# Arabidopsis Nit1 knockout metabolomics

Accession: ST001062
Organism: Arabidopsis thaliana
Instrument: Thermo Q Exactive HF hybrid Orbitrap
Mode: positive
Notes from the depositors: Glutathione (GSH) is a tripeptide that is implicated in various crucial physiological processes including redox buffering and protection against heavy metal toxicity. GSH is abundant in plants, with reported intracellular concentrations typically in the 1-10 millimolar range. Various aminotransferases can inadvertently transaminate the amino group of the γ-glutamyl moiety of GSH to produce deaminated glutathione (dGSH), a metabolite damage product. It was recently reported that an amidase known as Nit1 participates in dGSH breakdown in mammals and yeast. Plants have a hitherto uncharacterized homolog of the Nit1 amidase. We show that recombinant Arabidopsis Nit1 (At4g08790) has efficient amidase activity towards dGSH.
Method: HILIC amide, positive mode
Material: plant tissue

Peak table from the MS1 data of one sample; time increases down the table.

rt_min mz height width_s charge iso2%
6.48 230.1867 1.3e6 3 1 -
6.48 214.0778 9.0e5 23 - -
6.49 146.1177 1.1e6 3 - -
6.50 359.2185 1.3e6 2 1 -
6.50 302.1498 9.9e5 3 2 -
6.51 146.0636 5.2e6 10 1 -
6.51 288.1082 4.4e6 3 1 -
6.51 102.1279 1.3e6 19 1 -
6.51 483.1650 1.1e6 2 1 -
6.51 174.1128 1.0e6 4 - -
6.51 160.0970 9.0e5 4 1 -
6.52 146.1654 4.0e6 6 1 -
6.53 358.2077 6.5e6 2 1 -
6.53 203.2234 4.3e6 3 1 -
6.53 335.1318 3.3e6 2 1 -
6.53 351.1058 2.2e6 2 1 -
6.53 175.1193 8.9e5 5 - -
6.54 391.0908 2.2e6 2 1 -
6.54 160.1334 2.0e6 4 1 -
6.54 375.1169 8.9e5 2 1 -
6.54 330.1763 6.5e6 3 1 3
6.54 151.0967 2.4e6 2 - -
6.54 397.1725 1.7e6 2 - -
6.54 181.0531 1.7e6 3 1 -
6.54 313.1499 1.4e6 2 1 -
6.54 411.1882 1.4e6 2 - -
6.55 441.1793 1.6e6 2 - -
6.55 129.0659 1.2e6 2 - -
6.55 464.1686 1.1e6 2 - -
6.55 442.2190 9.5e5 2 - -
6.55 88.2817 8.9e5 2 - -
6.56 539.1771 3.2e6 3 1 14
6.56 700.2821 2.4e6 2 1 -
6.57 381.1405 6.1e6 2 1 7
6.57 96.0809 5.9e6 2 1 -
6.57 184.1157 5.8e6 2 1 5
6.57 138.1279 3.5e6 3 1 -
6.57 185.1235 3.5e6 2 1 -
6.57 103.5383 2.6e6 2 - -
6.57 103.5405 1.6e6 2 - -
6.57 63.0258 1.5e6 2 - -
6.57 110.0966 1.1e6 2 - -
6.57 170.1001 1.0e6 3 - -
6.57 63.0269 9.7e5 2 - -
6.57 134.0965 8.9e5 2 - -
6.57 90.0915 4.5e6 3 1 -
6.58 234.0984 3.2e6 3 1 12
6.58 218.1213 1.0e6 3 - -
6.59 395.1917 1.3e6 3 - -
6.60 129.1024 1.2e6 3 - -
6.60 212.0236 1.0e6 3 - -
6.61 443.2982 4.9e6 2 1 2
6.61 402.1401 1.4e6 3 1 -
6.61 163.1119 1.2e6 3 1 20
6.62 524.1771 5.7e6 4 1 5
6.62 339.1193 5.6e6 2 1 17
6.62 358.1502 4.3e6 4 - -
6.62 164.1106 4.0e6 3 1 5
6.62 355.1182 3.4e6 4 1 -
6.62 179.1069 3.0e6 3 1 -
6.62 256.1394 2.1e6 4 1 -
6.62 441.1033 1.8e6 2 1 -
6.62 325.1075 1.6e6 4 1 -
6.62 84.9114 9.8e5 4 - -
6.62 490.1925 9.6e5 4 1 -
6.62 482.2239 9.5e5 6 1 -
6.63 239.1129 1.2e6 4 - -
6.64 130.0501 4.9e6 9 1 -
6.64 210.0611 2.0e6 2 - -
6.65 145.1086 5.4e6 3 1 -
6.65 176.0742 5.3e6 3 1 5
6.65 146.0602 4.3e6 2 1 13
6.65 161.0632 3.0e6 2 - -
6.65 199.0636 2.9e6 2 - -
6.65 386.1451 2.8e6 2 1 -
6.65 395.1917 2.7e6 2 1 -
6.65 185.0447 2.7e6 2 - -
6.65 352.1607 1.7e6 2 - -
6.65 240.1014 1.7e6 4 - -
6.65 225.0760 1.6e6 2 - -
6.65 362.1088 1.6e6 2 - -
6.65 84.0445 1.6e6 11 - -
6.65 358.1139 1.6e6 6 1 -
6.65 412.2182 1.6e6 5 1 -
6.65 148.0792 1.6e6 2 - -
6.65 130.0864 1.4e6 3 - -
6.65 170.1177 1.3e6 4 - -
6.65 174.0221 1.3e6 2 - -
6.65 84.9114 1.3e6 5 - -
6.65 205.0347 1.3e6 1 - -
6.65 192.0505 1.2e6 2 - -
6.65 144.0657 1.2e6 3 - -
6.65 84.0809 1.2e6 2 - -
6.65 147.0765 1.2e6 4 - -
6.65 128.0708 1.0e6 3 - -
6.65 206.0486 9.9e5 2 - -
6.65 552.2084 9.5e5 4 1 -
6.66 88.0758 6.7e6 7 - -
6.66 471.1766 2.3e6 2 1 -
6.66 265.1122 1.9e6 3 1 -
6.66 91.0291 1.4e6 2 - -
6.66 191.0852 1.3e6 3 - -
6.66 440.2494 1.0e6 3 1 -
6.66 156.1133 8.9e5 6 - -
6.66 188.1282 8.8e5 3 - -
6.67 369.0796 4.9e6 2 1 -
6.67 431.0017 2.8e6 2 1 41
6.67 332.1343 2.6e6 3 - -
6.67 111.0918 1.5e6 8 - -
6.67 424.2116 7.6e6 2 1 -
6.67 230.1526 5.7e6 3 - -
6.67 130.0500 5.7e6 7 - -
6.67 100.1122 2.1e6 3 - -
6.67 224.9751 1.1e6 2 - -
6.67 233.4521 1.1e6 2 - -
6.67 228.2006 9.6e5 3 - -
6.68 457.3027 3.8e6 2 1 -
6.68 183.1494 3.6e6 2 - -
6.68 84.0447 2.2e6 4 - -
6.68 287.2082 1.7e6 3 - -
6.68 191.1432 9.4e5 3 - -
6.69 251.1370 1.1e6 2 - -
6.69 158.1177 1.2e6 4 - -
6.70 267.1110 6.7e6 2 1 5
6.70 74.0965 4.1e6 9 - -
6.70 95.0605 3.3e6 3 1 -
6.70 339.1191 2.1e6 2 1 -
6.70 384.1771 1.6e6 2 - -
6.70 129.1388 1.4e6 3 - -
6.70 234.0199 1.2e6 4 - -
6.70 87.0918 1.2e6 9 - -
6.70 209.0845 1.1e6 3 - -
6.70 433.1474 1.0e6 3 - -
6.70 377.0750 1.0e6 1 - -
6.71 276.1380 2.4e6 2 - -
6.72 100.0758 6.9e6 6 - -
6.72 158.0272 4.6e6 5 - -
6.72 328.1870 4.6e6 3 1 -
6.72 114.0915 2.1e6 1 - -
6.72 112.8958 1.9e6 2 - -
6.72 144.0787 1.7e6 3 - -
6.72 366.1430 1.6e6 3 - -
6.72 232.1199 1.2e6 28 - -
6.72 385.1069 1.5e6 3 1 -
6.72 223.0539 1.1e6 2 - -
6.72 112.1122 1.1e6 2 - -
6.72 113.1075 8.8e5 25 - -
6.73 181.0375 5.5e6 2 - -
6.73 129.1387 2.9e6 5 1 -
6.74 114.0915 7.4e6 2 1 -
6.74 205.0974 6.1e6 2 1 -
6.74 132.1214 2.7e6 3 - -
6.74 188.0708 2.3e6 2 1 -
6.74 124.9228 1.9e6 2 - -
6.75 169.0739 2.7e6 3 1 7
6.75 281.0092 9.2e5 2 - -
6.75 103.0544 1.1e6 2 - -
6.75 409.9212 9.7e5 3 - -
6.76 241.9982 7.5e6 2 1 13
6.76 325.9597 1.0e6 3 - -
6.76 506.2060 9.8e5 2 1 -
6.77 100.0758 5.6e6 4 - -
6.77 380.2184 1.9e6 2 1 -
6.78 247.0581 1.3e6 3 1 -
6.78 273.0486 1.0e6 3 - -
6.78 156.0422 9.1e5 7 - -
6.78 560.2345 1.1e6 2 1 -
6.78 581.1637 1.0e6 2 1 -
6.79 137.0632 1.1e6 1 1 11
6.81 299.1162 2.2e6 3 1 3
6.81 137.0632 2.2e6 2 1 5
6.81 123.9280 1.0e6 3 - -
6.84 100.0758 4.4e6 1 - -
6.84 163.0901 2.0e6 3 1 -
6.84 443.0954 1.5e6 3 1 -
6.84 422.1661 1.2e6 3 1 -
6.85 123.9279 1.6e6 3 - -
6.86 79.9898 1.5e6 9 - -
6.87 123.9279 2.1e6 2 - -
6.87 144.1020 1.8e6 3 - -
6.88 208.0138 3.2e6 3 1 16
6.88 182.0580 2.0e6 4 1 4
6.88 86.0965 1.8e6 3 - -
6.89 556.0149 7.4e6 3 1 28
6.89 518.0590 3.3e6 3 1 17
6.89 242.0613 3.1e6 3 1 9
6.89 400.1461 2.9e6 3 1 8
6.89 238.0932 2.0e6 3 1 10
6.89 438.1020 1.8e6 3 1 14
6.89 639.9762 1.4e6 3 1 38
6.90 122.9194 1.2e6 6 - -
6.90 204.1055 1.2e6 3 1 -
6.92 234.1257 1.7e6 14 - -
6.93 307.0792 3.2e6 3 - -
6.93 240.0821 1.5e6 15 - -
6.93 462.7664 1.3e6 8 - -
6.93 201.0890 1.0e6 16 - -
6.93 712.6530 1.7e6 6 1 -
6.93 229.0662 1.4e6 2 - -
6.94 126.9208 1.4e6 9 - -
6.94 878.5770 1.2e6 6 - -
6.94 796.6145 1.2e6 6 1 29
6.95 79.9898 1.6e6 3 - -
6.95 546.7284 1.4e6 6 1 -
6.96 626.6932 4.4e6 6 1 54
6.96 294.8434 3.7e6 8 - -
6.96 710.6549 2.6e6 6 1 -
6.96 210.8824 1.4e6 9 - -
6.96 72.7102 1.2e6 8 - -
6.96 378.8049 8.8e5 8 - -
6.96 100.0760 2.5e6 3 - -
6.96 794.6160 1.7e6 6 1 -
6.96 184.0195 1.7e6 12 - -
6.97 88.0758 2.6e6 1 - -
6.98 196.1808 3.9e6 3 1 -
6.98 74.0965 2.3e6 4 - -
6.99 74.0965 3.1e6 3 1 -
7.00 100.0758 5.9e6 3 - -
7.00 147.0475 1.3e6 3 - -
7.00 164.0740 1.2e6 3 - -
7.01 130.0863 2.9e6 3 1 14
7.01 245.0979 9.5e5 3 - -
7.02 188.0507 4.3e6 2 1 6
7.02 74.0965 4.4e6 8 1 -
7.02 282.1779 3.0e6 2 - -
7.02 126.1367 2.6e6 2 - -
7.02 291.2342 2.4e6 2 - -
7.02 474.1610 1.4e6 2 1 -
7.02 128.1402 1.0e6 3 - -
7.02 273.1213 9.7e5 2 - -
7.03 146.0635 6.3e6 6 - -
7.03 217.1185 1.1e6 4 1 -
7.03 279.1341 8.8e5 3 - -
7.04 222.1967 1.7e6 3 1 -
7.04 261.1561 1.3e6 3 - -
7.06 158.0272 4.0e6 30 - -
7.06 208.0139 2.7e6 3 - -
7.06 141.0005 1.4e6 12 - -
7.06 171.1130 1.2e6 3 1 -
7.07 232.1198 1.0e6 26 - -
7.08 88.0758 6.0e6 6 - -
7.08 128.1462 1.9e6 2 - -
7.10 118.0653 1.5e6 11 - -
7.11 146.0636 6.7e6 5 - -
7.11 332.1344 2.8e6 5 1 2
7.12 354.1189 6.8e6 3 1 3
7.12 321.0950 3.6e6 3 1 6
7.12 392.0747 2.3e6 2 1 5
7.12 207.0654 1.4e6 3 1 -
7.12 194.1178 1.2e6 4 1 -
7.15 188.1106 1.7e6 36 - -
7.15 129.1215 6.6e6 3 1 -
7.15 208.1811 5.9e6 2 1 -
7.15 131.1293 3.1e6 8 1 -
7.15 307.0793 9.7e5 2 1 -
7.16 380.0971 1.2e6 3 1 10
7.16 180.0881 8.9e5 3 - -
7.17 100.0758 6.1e6 16 - -
7.17 74.0965 4.5e6 3 - -
7.17 342.1413 2.4e6 3 1 -
7.17 396.1770 9.7e5 2 1 -
7.18 252.2073 3.0e6 2 1 -
7.19 263.0531 6.6e6 3 1 7
7.19 146.0604 3.0e6 2 1 -
7.19 325.1398 1.9e6 2 - -
7.19 793.3297 1.3e6 2 1 -
7.20 74.0965 4.3e6 4 - -
7.20 323.0565 1.8e6 3 1 8
7.21 576.2293 2.2e6 2 1 -
7.22 386.1306 5.1e6 3 1 7
7.22 224.0776 4.6e6 3 1 8
7.22 541.9994 1.3e6 3 1 31
7.22 504.0435 1.2e6 3 1 22
7.22 483.1140 1.2e6 3 1 15
7.23 146.0814 1.3e6 22 1 -
7.23 256.2022 1.3e6 2 1 -
7.24 146.1653 6.3e6 4 - -
7.24 335.0742 1.2e6 10 1 -
7.26 88.0758 6.4e6 14 1 -
7.26 282.1200 4.2e6 3 1 -
7.26 217.1185 2.1e6 3 1 -
7.26 320.0760 1.0e6 3 - -
7.26 146.1653 6.4e6 14 - -
7.26 215.0504 2.1e6 2 - -
7.26 132.1020 1.2e6 9 - -
7.26 367.0828 1.2e6 3 1 -
7.28 176.0110 5.9e6 3 1 7
7.28 522.2008 2.1e6 3 1 -
7.29 158.0611 4.4e6 4 1 5
7.29 133.0320 4.0e6 3 1 3
7.29 104.0529 1.2e6 3 - -
7.29 225.9703 1.1e6 3 - -
7.29 70.0653 4.7e6 3 1 -
7.29 118.0686 3.6e6 3 1 -
7.29 271.1511 2.9e6 3 1 10
7.29 439.2190 1.5e6 3 1 -
7.30 100.0758 5.7e6 7 - -
7.31 255.0978 6.4e6 3 1 -
7.32 305.1210 2.2e6 3 1 -
7.32 123.0554 2.0e6 3 - -
7.32 484.1850 1.0e6 2 - -
7.32 279.1109 1.0e6 3 1 -
7.32 443.0953 6.0e6 3 1 7
7.32 288.1037 5.6e6 2 1 7
7.32 481.0513 1.4e6 3 1 -
7.32 427.1212 1.3e6 3 1 -
7.33 225.0759 2.0e6 3 1 -
7.35 409.1109 2.5e6 3 1 -
7.35 432.1868 1.9e6 3 1 -
7.35 118.0653 1.4e6 11 - -
7.35 309.0408 5.4e6 2 1 9
7.35 74.0965 4.1e6 3 - -
7.35 244.2135 2.9e6 2 1 -
7.35 119.0527 2.3e6 2 - -
7.35 543.1480 1.2e6 2 1 -
7.35 293.0669 8.9e5 2 - -
7.36 263.0531 6.9e6 3 1 6
7.36 260.0534 4.7e6 11 1 -
7.36 246.1339 3.0e6 7 1 -
7.36 247.0791 1.1e6 3 - -
7.38 197.0325 5.2e6 3 1 8
7.38 288.1193 4.6e6 3 1 -
7.38 181.0585 3.7e6 4 1 -
7.38 141.0660 3.9e6 4 1 -
7.40 88.0758 6.0e6 8 - -
7.40 375.0926 4.2e6 4 1 3
7.40 74.0965 4.2e6 2 - -
7.40 380.0779 4.1e6 3 1 10
7.40 413.0485 3.1e6 4 1 8
7.40 284.0898 2.3e6 6 1 9
7.40 364.1038 1.0e6 3 - -
7.40 397.0746 1.0e6 4 1 -
7.40 127.0391 1.0e6 10 - -
7.41 212.1760 4.4e6 3 1 -
7.41 253.0588 3.5e6 3 1 6
7.41 379.0827 1.2e6 2 - -
7.41 498.2186 9.7e5 5 - -
7.41 215.1021 1.2e6 3 1 -
7.41 235.0226 1.0e6 7 1 -
7.43 100.0758 5.4e6 4 - -
7.43 321.0950 5.4e6 4 1 7
7.43 130.0500 1.7e6 24 - -
7.43 305.1211 1.6e6 4 1 -
7.43 405.1163 1.1e6 4 1 -
7.44 350.0865 2.1e6 3 1 11
7.44 116.0708 2.1e6 7 - -
7.44 359.0855 2.1e6 3 1 -
7.44 145.0497 1.4e6 11 - -
7.44 124.0871 1.3e6 2 - -
7.44 175.1192 1.0e6 8 - -
7.45 200.0323 1.2e6 3 - -
7.45 221.0310 9.8e5 9 1 -
7.45 184.0583 9.1e5 3 - -
7.46 180.0868 4.1e6 12 - -
7.46 201.1713 3.6e6 3 1 -
7.46 131.1293 2.8e6 4 1 -
7.46 198.0974 2.1e6 11 - -
7.46 72.0445 2.1e6 2 - -
7.46 236.0566 1.0e6 2 - -
7.46 85.0285 9.0e5 11 - -
7.46 214.0750 3.1e6 2 1 6
7.46 249.0374 2.7e6 9 - -
7.46 252.0305 2.0e6 2 - -
7.46 274.0125 1.9e6 2 - -
7.46 244.0795 1.9e6 5 1 -
7.46 233.0634 1.8e6 4 1 -
7.46 134.0813 1.6e6 5 1 -
7.46 397.1659 1.0e6 2 1 -
7.47 146.0636 7.9e6 19 - -
7.47 74.0965 4.6e6 4 - -
7.49 349.0900 1.7e6 3 - -
7.49 217.0508 6.8e6 7 1 -
7.49 339.0482 1.5e6 2 - -
7.49 527.9838 1.3e6 4 1 29
7.49 323.0741 1.1e6 2 - -
7.50 553.1803 2.2e6 2 1 4
7.50 394.2012 1.8e6 4 1 -
7.50 286.1500 1.6e6 5 - -
7.50 314.1449 1.6e6 4 1 -
7.50 537.2061 1.5e6 3 1 -
7.50 512.0099 1.5e6 2 1 17
7.50 147.0896 1.4e6 3 - -
7.50 277.1221 1.2e6 2 - -
7.50 188.1283 1.1e6 4 - -
7.50 342.1764 1.1e6 4 1 -
7.50 199.1808 9.1e5 2 - -
7.50 332.1342 8.9e5 3 - -
7.51 328.1395 2.4e6 2 - -
7.52 142.0687 4.9e6 2 1 -
7.52 96.0809 2.0e6 2 - -
7.52 219.1342 1.6e6 3 1 -
7.52 149.0633 1.6e6 8 - -
7.52 97.0887 1.5e6 2 - -
7.52 245.1499 1.3e6 2 - -
7.52 314.1812 1.2e6 3 - -
7.52 346.1503 1.1e6 2 - -
7.52 284.0625 1.1e6 2 - -
7.52 139.0391 1.0e6 3 - -
7.52 490.0278 6.0e6 3 1 18
7.52 353.1711 5.2e6 2 1 -
